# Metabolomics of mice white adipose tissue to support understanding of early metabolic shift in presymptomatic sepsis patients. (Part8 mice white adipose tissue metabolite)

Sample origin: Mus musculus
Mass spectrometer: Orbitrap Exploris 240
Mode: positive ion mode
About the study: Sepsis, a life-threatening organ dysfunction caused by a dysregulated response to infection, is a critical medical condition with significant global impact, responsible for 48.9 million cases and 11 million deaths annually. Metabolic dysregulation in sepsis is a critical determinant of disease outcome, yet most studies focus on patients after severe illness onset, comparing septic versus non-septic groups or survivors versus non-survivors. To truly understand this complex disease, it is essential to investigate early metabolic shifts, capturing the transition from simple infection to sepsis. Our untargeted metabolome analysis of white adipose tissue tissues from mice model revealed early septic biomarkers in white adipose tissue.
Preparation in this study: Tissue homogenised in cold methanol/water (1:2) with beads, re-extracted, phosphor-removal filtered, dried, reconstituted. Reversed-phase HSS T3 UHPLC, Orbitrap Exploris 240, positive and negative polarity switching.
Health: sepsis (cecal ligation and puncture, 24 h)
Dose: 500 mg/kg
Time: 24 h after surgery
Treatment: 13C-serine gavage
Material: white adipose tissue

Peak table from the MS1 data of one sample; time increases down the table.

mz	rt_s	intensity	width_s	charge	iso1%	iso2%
741.764	304	2.1e5	4	-	-	-
460.288	304	2.1e5	3	-	-	-
388.256	304	1.8e5	3	-	-	-
741.931	304	1.4e5	5	-	-	-
317.182	304	1.3e5	3	-	-	-
417.246	305	1.1e6	3	1	20	-
362.086	305	1.0e6	3	1	12	-
310.176	305	8.5e5	7	1	17	-
217.118	305	2.2e5	2	-	-	-
442.769	305	2.0e5	2	-	-	-
165.031	305	1.5e5	2	-	-	-
307.122	305	1.1e6	3	1	15	-
402.246	305	8.3e5	3	-	-	-
345.225	305	6.5e5	3	-	-	-
201.123	305	2.6e5	3	-	-	-
199.144	305	1.7e5	3	-	-	-
151.061	305	1.4e5	2	-	-	-
223.118	306	1.1e6	23	1	11	-
314.091	306	5.1e5	3	-	-	-
274.176	306	5.1e5	3	-	-	-
245.100	306	4.1e5	15	-	-	-
479.256	306	3.1e5	3	2	48	-
627.175	306	1.8e5	2	-	-	-
359.265	307	5.8e5	3	-	-	-
269.113	307	4.9e5	3	-	-	-
374.240	307	3.9e5	3	-	-	-
306.081	307	7.9e5	3	-	-	-
199.180	307	3.1e5	11	1	12	-
365.732	307	1.9e5	3	-	-	-
246.206	307	1.8e5	3	-	-	-
322.055	307	1.8e5	3	-	-	-
326.182	307	1.8e5	2	-	-	-
396.010	307	1.7e5	3	-	-	-
527.678	308	1.2e6	3	3	78	-
271.075	308	9.9e5	5	1	11	4
189.123	308	9.5e5	3	-	-	-
80.049	308	8.2e5	11	-	-	-
517.144	308	2.7e5	3	-	-	-
331.198	308	2.7e5	3	-	-	-
332.182	308	2.5e5	3	-	-	-
396.261	308	2.2e5	3	-	-	-
442.277	308	1.9e5	3	-	-	-
302.135	308	1.5e5	3	-	-	-
348.070	309	8.2e5	3	-	-	-
430.229	309	3.5e5	3	-	-	-
225.121	309	2.5e5	3	-	-	-
417.729	309	2.3e5	3	-	-	-
401.215	309	2.1e5	3	-	-	-
207.080	309	1.3e5	4	-	-	-
311.127	309	1.1e6	3	1	12	-
280.129	309	8.5e5	3	-	-	-
173.078	309	6.1e5	3	-	-	-
168.123	309	4.2e5	3	-	-	-
133.086	309	3.7e5	3	-	-	-
409.220	309	3.5e5	3	-	-	-
387.272	309	3.2e5	3	-	-	-
293.116	309	2.9e5	4	-	-	-
246.145	309	2.5e5	3	-	-	-
333.109	309	2.5e5	3	-	-	-
286.176	309	2.1e5	3	-	-	-
344.674	309	1.8e5	3	-	-	-
529.825	309	1.5e5	3	2	57	-
346.091	310	4.8e5	2	-	-	-
296.124	310	3.8e5	3	-	-	-
378.081	310	3.4e5	3	-	-	-
318.166	310	1.9e5	3	-	-	-
485.236	311	3.4e5	3	-	-	-
291.049	311	1.3e6	3	1	10	6
567.101	311	8.8e5	2	-	-	-
159.028	311	7.4e5	3	1	8	-
90.055	311	4.3e5	3	-	-	-
138.043	311	4.1e5	3	-	-	-
705.356	311	1.6e5	2	-	-	-
470.573	311	1.4e5	3	-	-	-
253.118	312	7.4e5	3	1	14	-
243.183	312	6.4e5	3	-	-	-
473.240	312	4.8e5	3	-	-	-
485.359	312	3.4e5	3	-	-	-
334.690	312	3.2e5	3	-	-	-
487.299	312	3.1e5	3	-	-	-
236.128	312	2.8e5	9	1	18	-
345.213	312	2.6e5	3	-	-	-
467.225	312	2.6e5	3	-	-	-
460.276	312	2.1e5	3	-	-	-
114.055	312	2.0e5	3	-	-	-
271.092	312	1.8e5	3	-	-	-
297.130	312	1.6e5	3	-	-	-
99.044	313	1.2e6	3	-	-	-
387.271	313	2.9e5	3	-	-	-
901.545	313	1.6e5	4	-	-	-
71.049	313	1.4e5	3	-	-	-
489.303	313	1.3e5	3	-	-	-
451.026	313	1.1e6	3	2	47	-
451.276	313	1.0e6	3	-	-	-
359.240	313	7.8e5	3	1	17	24
253.148	313	4.3e5	3	-	-	-
619.004	313	3.6e5	3	3	83	-
384.068	313	3.1e5	3	-	-	-
451.778	313	2.6e5	3	-	-	-
115.075	313	1.8e5	31	-	-	-
66.782	313	1.6e5	3	-	-	-
66.819	313	1.6e5	3	-	-	-
505.288	313	1.6e5	3	-	-	-
608.359	313	1.4e5	4	-	-	-
464.505	313	1.3e5	3	-	-	-
208.133	314	1.2e6	5	1	12	-
331.234	314	5.6e5	3	-	-	-
244.191	314	5.5e5	3	-	-	-
276.144	314	4.2e5	3	-	-	-
292.129	314	2.6e5	3	-	-	-
393.144	314	2.5e5	3	-	-	-
644.381	314	2.2e5	3	-	-	-
609.703	314	2.1e5	3	3	109	-
736.290	314	1.7e5	3	-	-	-
759.395	314	1.4e5	3	-	-	-
86.096	315	1.1e6	3	-	-	-
211.105	315	2.8e5	3	-	-	-
605.703	315	2.7e5	3	3	106	-
375.224	315	2.1e5	3	-	-	-
441.209	315	2.0e5	3	-	-	-
378.133	315	1.6e5	3	-	-	-
557.183	315	7.4e5	2	-	-	-
153.054	315	6.4e5	3	-	-	-
183.113	315	6.3e5	3	-	-	-
135.030	315	4.0e5	3	-	-	-
549.616	315	2.8e5	3	3	79	-
110.035	315	1.6e5	3	-	-	-
239.648	315	1.6e5	3	-	-	-
736.148	315	1.3e5	4	-	-	-
160.076	316	8.3e5	3	1	9	-
306.060	316	8.1e5	3	-	-	-
444.199	316	7.4e5	3	-	-	-
153.041	316	6.1e5	3	-	-	-
402.271	316	3.0e5	3	-	-	-
380.185	316	2.8e5	3	2	44	-
597.122	316	2.6e5	3	-	-	-
69.034	316	2.2e5	3	-	-	-
331.198	316	2.1e5	3	-	-	-
368.029	316	2.0e5	3	-	-	-
177.102	316	1.3e5	3	-	-	-
219.134	317	1.0e6	3	-	-	-
260.160	317	7.9e5	3	-	-	-
171.113	317	3.6e5	3	-	-	-
282.142	317	3.1e5	2	-	-	-
553.298	317	3.1e5	3	-	-	-
625.131	317	3.1e5	3	-	-	-
165.031	317	2.9e5	8	-	-	-
485.576	317	2.5e5	3	3	67	-
283.129	317	2.2e5	3	-	-	-
624.880	317	2.2e5	3	2	96	-
727.861	317	2.0e5	3	-	-	-
500.306	317	1.6e5	2	-	-	-
120.066	317	1.4e5	3	-	-	-
462.269	317	1.9e5	4	2	53	-
359.240	318	5.3e5	5	-	-	-
260.197	318	4.0e5	3	-	-	-
443.732	318	2.4e5	3	-	-	-
243.170	318	1.8e5	3	-	-	-
578.962	318	1.6e5	3	-	-	-
120.081	318	1.4e5	3	-	-	-
313.187	318	1.3e5	3	-	-	-
72.081	319	9.6e5	2	-	-	-
235.111	319	7.5e5	3	-	-	-
346.197	319	6.1e5	3	-	-	-
372.206	319	3.2e5	3	-	-	-
387.271	319	2.3e5	3	-	-	-
229.663	319	2.1e5	3	-	-	-
543.637	319	1.4e5	3	-	-	-
132.102	319	1.4e6	3	-	-	-
488.283	319	5.4e5	3	1	25	-
367.150	319	2.5e5	3	-	-	-
376.172	319	2.2e5	3	-	-	-
349.154	319	2.1e5	3	-	-	-
423.259	319	1.9e5	3	-	-	-
450.269	319	1.9e5	3	-	-	-
402.246	319	1.7e5	3	-	-	-
302.196	320	1.1e6	3	-	-	-
118.086	320	1.0e6	26	-	-	-
192.138	320	9.9e5	5	1	13	-
419.253	320	6.2e5	3	-	-	-
419.002	320	5.8e5	3	2	42	-
576.306	320	4.9e5	3	3	59	-
239.137	320	3.6e5	3	-	-	-
450.246	320	2.6e5	3	-	-	-
361.245	320	1.8e5	3	-	-	-
415.605	320	1.6e5	3	-	-	-
430.277	320	1.6e5	3	-	-	-
112.050	320	1.5e5	3	-	-	-
608.706	321	8.2e5	3	3	83	-
539.326	321	7.6e5	3	3	93	-
836.997	321	6.8e5	3	2	88	-
323.039	321	4.7e5	3	-	-	-
297.108	321	3.5e5	3	-	-	-
133.050	321	3.3e5	3	-	-	-
459.754	321	3.2e5	3	-	-	-
480.283	321	2.8e5	2	-	-	-
474.249	321	2.5e5	3	-	-	-
274.140	321	2.3e5	3	-	-	-
301.679	321	2.2e5	4	-	-	-
417.198	321	1.9e5	3	-	-	-
